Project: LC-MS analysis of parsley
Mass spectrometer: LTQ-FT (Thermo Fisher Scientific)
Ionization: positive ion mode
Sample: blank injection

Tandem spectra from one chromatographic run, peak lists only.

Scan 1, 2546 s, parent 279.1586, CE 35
mz,intensity
101.0068,3
149.0540,35
166.9553,31
200.8532,4
204.9644,100
209.1566,4
237.8066,15
243.1153,4
251.2864,4
261.1707,21

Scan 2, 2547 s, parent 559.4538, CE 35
mz,intensity
313.1695,17
428.7185,7
460.1370,8
463.9164,19
501.6788,10
513.0511,17
517.4933,43
519.0924,6
522.9101,26
523.6183,27
531.3538,100
534.8129,29
541.3805,5
549.2946,10
550.1714,13

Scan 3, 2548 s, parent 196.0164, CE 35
mz,intensity
135.1409,5
138.0195,100
138.9818,12
151.0077,4
151.8976,4
154.9267,67
178.1825,5

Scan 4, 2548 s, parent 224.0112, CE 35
mz,intensity
152.0591,4
153.1232,9
178.0985,6
182.8644,100
200.9765,5
205.1220,9
207.1808,16
208.0689,7

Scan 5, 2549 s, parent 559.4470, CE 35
mz,intensity
367.4297,12
487.2894,10
499.1411,6
512.9113,10
518.0738,17
522.0836,6
523.6870,16
532.0486,19
533.0775,26
536.5471,12
539.7209,30
540.9243,79
542.0668,45
542.7165,8
545.0574,100
549.8096,52

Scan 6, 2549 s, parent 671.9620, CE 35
mz,intensity
234.9781,59
426.1081,13
480.4159,100
488.1611,12
513.0118,18
535.2718,21
556.1524,36
573.8432,15
622.3730,25
625.8128,16
628.4007,10
629.8369,24
634.3516,66
637.4047,59
638.1097,60
640.4558,10
643.6436,25
648.2410,45
653.5251,13
654.2126,32
667.7723,27

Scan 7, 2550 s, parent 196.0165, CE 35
mz,intensity
88.9475,4
110.1228,6
138.0598,100
139.0376,20
151.0353,7
151.9755,9
154.9769,68
163.1183,4
178.1941,7

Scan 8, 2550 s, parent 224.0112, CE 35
mz,intensity
153.1246,11
182.8841,100
196.2340,3
205.1736,5
206.1533,8
207.2342,11

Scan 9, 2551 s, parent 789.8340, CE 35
mz,intensity
642.7783,45
745.0681,57
762.8073,48
768.2139,100
772.0641,36
774.1573,34

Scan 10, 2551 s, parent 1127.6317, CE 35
mz,intensity
984.3927,100
1092.6071,75

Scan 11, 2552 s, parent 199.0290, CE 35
mz,intensity
67.0221,4
71.9970,5
78.9132,4
80.9690,12
83.0293,15
86.0474,3
93.0542,4
95.0806,7
97.0119,13
100.0089,7
106.9830,9
111.0812,11
114.0542,5
121.1477,8
125.0519,4
128.1485,6
157.9015,100
163.1311,3
181.0703,4

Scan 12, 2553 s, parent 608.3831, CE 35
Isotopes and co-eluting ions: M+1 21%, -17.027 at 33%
mz,intensity
397.2348,4
573.0565,4
591.3088,100

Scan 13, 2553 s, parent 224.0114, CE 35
mz,intensity
153.0657,8
182.9584,100
200.9512,10
205.1480,3
205.9971,3
207.1842,17
207.9823,6

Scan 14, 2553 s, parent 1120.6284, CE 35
mz,intensity
576.1101,18
990.2507,100

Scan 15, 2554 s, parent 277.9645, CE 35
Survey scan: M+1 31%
mz,intensity
215.1199,4
219.0829,4
224.2090,4
235.1869,85
236.8437,100
254.7973,7
259.0118,3
260.0468,20

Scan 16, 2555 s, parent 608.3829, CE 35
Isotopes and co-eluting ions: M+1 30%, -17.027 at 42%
mz,intensity
547.3372,3
591.2905,100

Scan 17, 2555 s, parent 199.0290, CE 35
mz,intensity
67.0354,4
69.0793,10
72.0881,3
78.9442,5
80.9892,9
83.0356,20
84.0222,4
85.9813,4
93.0351,9
95.0537,10
96.9829,18
100.0610,7
107.0060,11
111.0933,9
114.1290,6
121.0090,11
125.0988,3
128.0983,7
135.0200,3
157.8585,100
163.1347,4
181.0981,6

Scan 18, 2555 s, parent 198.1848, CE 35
mz,intensity
67.0061,15
68.9886,43
72.0541,11
78.9532,15
81.1130,42
82.9863,92
86.0467,26
93.0590,34
94.9797,38
96.9025,100
100.1304,22
105.0517,4
106.9973,47
109.0020,9
111.0321,32
114.0323,28
121.0903,39
124.0408,8
125.0741,14
128.1211,27
135.1175,4
138.0732,5
139.0761,4
142.0859,6
156.0954,8
157.0331,56
180.0953,20
181.1483,6

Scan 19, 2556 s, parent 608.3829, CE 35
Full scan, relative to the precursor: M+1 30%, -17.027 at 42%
mz,intensity
591.3793,100
592.3569,28

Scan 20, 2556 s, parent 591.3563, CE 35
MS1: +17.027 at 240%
mz,intensity
183.0177,5
309.0910,45
327.1710,12
351.2879,6
353.2787,44
355.2218,9
371.0109,40
411.1595,36
415.4910,11
444.3113,6
455.3610,6
459.4507,27
463.0113,10
465.0981,5
476.9043,8
485.2757,25
499.0673,6
503.6851,20
511.5118,26
531.6260,22
536.9999,16
544.5850,10
545.7786,5
547.5339,47
549.0145,28
564.0368,7
572.8383,23
573.7412,100

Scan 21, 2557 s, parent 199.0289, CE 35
mz,intensity
68.9297,9
72.0871,4
78.9832,5
81.0061,11
82.9227,18
84.0236,4
86.0477,4
93.0226,6
95.1285,4
97.0783,16
100.0899,7
106.9151,10
111.0481,10
114.0564,5
121.0149,10
124.9875,3
128.0854,5
157.9375,100
163.0802,4
181.1867,6

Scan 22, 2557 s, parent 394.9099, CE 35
mz,intensity
130.1342,9
169.0839,7
222.1796,15
225.9802,12
239.1638,9
242.2223,22
247.2263,13
270.7375,26
293.2740,22
299.1172,9
307.8955,7
311.3537,8
318.2737,11
325.1101,8
339.0374,8
347.9182,7
349.2567,28
351.1839,24
351.9947,24
353.1360,18
354.0384,65
359.3178,18
362.2285,10
367.1852,17
373.7772,20
376.6646,100
377.4544,39
389.2702,40

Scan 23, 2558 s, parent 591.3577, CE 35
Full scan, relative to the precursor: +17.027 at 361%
mz,intensity
177.1827,31
221.1707,13
244.8457,8
264.8479,9
267.1880,24
283.2101,8
309.3228,32
349.8531,46
353.4106,31
369.2680,8
371.3892,14
400.8113,43
443.2962,6
466.0779,12
476.9472,8
496.3378,17
544.8712,80
546.0209,31
547.2896,85
555.1611,100
562.9869,13
564.1528,17
565.7608,63
573.0316,77
573.7049,21
574.3281,43
577.9433,50
580.9136,14

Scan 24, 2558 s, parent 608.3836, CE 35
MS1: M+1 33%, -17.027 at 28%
mz,intensity
591.2704,100
592.4350,33

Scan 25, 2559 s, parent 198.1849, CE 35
mz,intensity
66.9450,22
68.9055,44
72.1066,19
78.8926,20
80.9199,51
82.9923,100
86.0570,14
93.0345,53
95.0738,53
95.9392,11
97.0236,91
100.0598,31
106.9746,55
108.9181,14
110.1203,13
111.0414,44
114.0005,32
121.0506,56
124.1243,13
125.0752,27
128.0893,34
135.1476,15
139.1611,13
142.1275,10
156.9336,59
163.1119,14
180.1136,29
181.1551,6

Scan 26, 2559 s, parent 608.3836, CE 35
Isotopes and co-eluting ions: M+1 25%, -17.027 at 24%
mz,intensity
591.3100,100
592.3648,30

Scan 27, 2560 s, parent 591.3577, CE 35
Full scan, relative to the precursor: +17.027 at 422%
mz,intensity
174.7864,15
177.1282,30
179.1553,6
204.9028,18
220.8757,32
265.0183,39
376.3844,8
397.2822,15
407.2749,16
441.1213,25
453.1831,12
463.0154,12
464.7867,15
479.3234,12
484.0570,14
503.4351,9
534.9576,10
545.1829,8
547.2348,6
550.0915,24
555.1033,17
555.8145,10
559.7576,9
561.9081,61
562.8906,11
566.3495,24
569.8072,22
573.3051,100

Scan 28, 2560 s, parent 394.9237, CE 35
mz,intensity
126.8551,5
135.0612,8
149.0977,8
163.0516,9
199.0232,5
208.9958,8
241.2437,6
243.8122,7
271.3116,8
280.1750,9
280.9869,21
282.2509,12
293.1334,24
307.1907,5
325.2392,17
333.2318,5
337.1535,15
339.2225,9
349.0787,16
351.8712,18
353.4069,15
354.2563,10
359.3001,5
361.1841,6
373.3896,10
376.3394,63
377.2871,100
378.3769,15

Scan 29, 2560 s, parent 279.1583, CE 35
mz,intensity
95.1242,4
148.9310,50
166.9564,33
204.9759,100
221.2404,7
233.1059,3
235.1705,3
237.1180,6
238.0412,23
243.1791,6
261.0633,15

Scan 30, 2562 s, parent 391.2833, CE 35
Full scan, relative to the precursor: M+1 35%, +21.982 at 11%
mz,intensity
148.9904,100
149.8797,63
166.9709,28
167.9829,6
219.0367,4
260.2450,5
261.3069,7
278.2730,4
278.9680,8
279.9727,22
302.8432,8
329.2237,7
336.1298,5
346.0347,8
347.2815,19
348.9154,4
350.9242,11
369.0429,10
373.8260,6
374.7744,25

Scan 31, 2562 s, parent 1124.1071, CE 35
mz,intensity
667.9838,67
757.1423,27
767.9877,100
779.0377,87
878.3594,14
880.0658,98
891.1758,34
892.1589,24
990.6238,96
991.2599,66
1105.7064,54
1106.4041,48
1121.7834,20

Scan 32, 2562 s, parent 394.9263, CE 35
mz,intensity
150.1809,9
159.1832,5
161.0691,9
162.0182,25
167.0024,22
200.8990,12
214.8188,51
237.8529,7
239.2132,26
265.0894,10
274.9982,17
283.1569,20
289.0301,47
311.0348,16
317.1031,17
332.8222,20
335.3482,11
339.1429,51
348.2102,16
349.1894,23
351.7509,79
353.0195,37
354.0814,9
374.1908,23
376.4056,100
377.3629,78

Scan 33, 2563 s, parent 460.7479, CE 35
mz,intensity
148.0315,8
221.8997,13
223.0418,3
255.2593,3
310.2850,4
337.2216,21
354.2239,5
383.0160,6
383.8352,9
388.0284,22
389.2621,5
396.3052,7
401.2782,3
413.9189,10
414.8358,20
417.8658,16
419.1240,100
420.0619,10
425.0646,13
433.0529,9
434.2159,6
436.9414,5
439.8930,6
441.7458,43
443.1371,51

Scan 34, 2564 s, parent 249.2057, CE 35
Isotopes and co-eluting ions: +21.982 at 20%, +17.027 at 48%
mz,intensity
100.8844,7
115.1122,22
116.9542,18
159.0324,4
173.0679,100
174.9722,9
191.2279,3
193.1452,5
203.0795,4
207.9737,5
231.0718,13

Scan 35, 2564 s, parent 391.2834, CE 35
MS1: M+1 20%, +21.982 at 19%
mz,intensity
148.9919,100
149.9844,47
167.0745,28
167.9502,11
185.0154,4
248.0366,5
262.0641,8
278.9351,13
280.0695,15
329.2974,10
341.0330,19
345.6931,3
347.3626,9
348.1572,5
350.8449,5
354.1080,5
370.9192,14
374.1676,28
374.8287,19
385.4767,22

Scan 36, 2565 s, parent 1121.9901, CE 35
mz,intensity
654.1989,5
667.2924,7
678.2300,4
766.1752,7
767.1839,9
778.1716,30
779.2197,4
857.7167,4
858.7393,7
876.2936,4
878.0463,29
879.2401,3
890.1079,33
891.0496,3
970.2032,5
990.0938,100
990.9653,18
1103.0557,4

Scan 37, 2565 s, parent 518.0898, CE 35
mz,intensity
266.0139,7
383.1137,20
421.7523,7
424.7220,8
441.9478,5
445.4126,9
459.1078,17
473.8161,11
474.8909,10
477.0361,35
482.2697,12
489.2328,19
499.8000,100
508.7819,28
510.5067,7

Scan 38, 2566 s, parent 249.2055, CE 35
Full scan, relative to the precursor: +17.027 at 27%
mz,intensity
100.9425,6
114.9899,30
116.9725,9
172.9533,100
175.0340,10
193.1132,6
231.1594,8

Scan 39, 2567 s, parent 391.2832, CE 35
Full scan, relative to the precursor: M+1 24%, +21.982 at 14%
mz,intensity
149.0733,100
150.0170,62
166.9630,24
168.0762,18
226.9733,7
239.2678,5
240.2460,3
259.9609,3
279.2775,16
280.0862,36
284.8909,3
310.0957,3
311.2323,4
315.0638,4
329.1258,5
348.1363,3
351.0897,15
357.4030,5
360.2117,4
365.3145,3
368.9591,3
374.2467,68
375.2449,5
383.4099,4

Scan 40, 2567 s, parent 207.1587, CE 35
mz,intensity
89.0457,24
132.9901,41
145.1278,32
149.1478,4
151.0804,100
189.0494,17

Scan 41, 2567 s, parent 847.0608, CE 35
mz,intensity
668.3788,74
695.2180,62
734.0015,100
751.5053,9
757.1586,45
760.9690,12
777.1533,24
792.8489,44
800.8329,13
810.9780,34
818.3492,11
828.6207,92
829.8208,9

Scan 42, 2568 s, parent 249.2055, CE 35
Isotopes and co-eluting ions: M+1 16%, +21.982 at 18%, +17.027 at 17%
mz,intensity
101.0019,7
114.9740,28
116.9879,15
172.9444,100
175.1446,10
203.0267,4
207.9474,5
231.2282,10

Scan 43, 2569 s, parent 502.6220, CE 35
mz,intensity
291.1459,15
409.0833,10
416.4328,15
418.1526,5
421.9471,5
428.0285,7
466.1189,18
478.8550,10
483.8629,100
484.5852,31
485.2820,34
486.7940,14
500.4924,18

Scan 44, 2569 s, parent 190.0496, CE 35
mz,intensity
144.9073,12
149.0136,100
172.0086,29
173.1115,7

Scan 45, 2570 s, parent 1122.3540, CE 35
mz,intensity
666.1573,8
778.2729,10
790.3774,3
878.0175,19
879.0437,12
890.0072,42
891.2985,5
990.0897,100
991.3103,19
1008.1152,3

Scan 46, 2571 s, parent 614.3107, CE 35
mz,intensity
232.9861,25
307.7968,63
348.9012,35
405.9690,16
480.8002,8
510.5689,33
530.8952,8
552.7345,70
568.0828,17
569.0745,15
570.1489,44
572.8214,69
573.9462,100
578.6231,50
591.0413,32
592.5262,77
595.7073,52
596.9078,29
601.4737,65

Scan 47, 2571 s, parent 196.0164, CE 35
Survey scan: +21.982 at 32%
mz,intensity
137.9783,100
139.0260,13
154.9887,75
178.1064,5

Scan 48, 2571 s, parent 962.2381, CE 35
mz,intensity
771.6459,18
818.8328,13
859.1823,33
889.8123,24
900.5851,26
915.8334,100
920.8209,12
923.5836,17
925.9848,63
930.9679,57
933.7693,10
935.6490,45
945.0388,34

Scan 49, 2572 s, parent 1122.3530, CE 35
mz,intensity
666.2275,7
679.2073,3
757.0446,4
766.0220,10
778.0860,6
779.0908,5
789.9792,7
878.1062,19
890.1272,28
891.3237,4
970.1433,5
971.2834,4
990.1008,100
991.2856,8
1019.9301,4
1032.5372,3
1104.3394,5

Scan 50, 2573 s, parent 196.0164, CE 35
mz,intensity
88.9436,3
110.0908,4
133.0732,9
138.0764,100
138.9993,16
151.0719,10
152.0609,6
154.9130,97
163.0865,5
178.2008,3
179.1954,4

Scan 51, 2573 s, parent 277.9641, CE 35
mz,intensity
189.1702,5
201.0786,6
218.0276,7
219.1355,4
222.0775,5
235.1634,88
236.2414,28
237.0727,100
246.1564,7
249.0347,5
259.2280,14
260.1785,12
261.2896,4
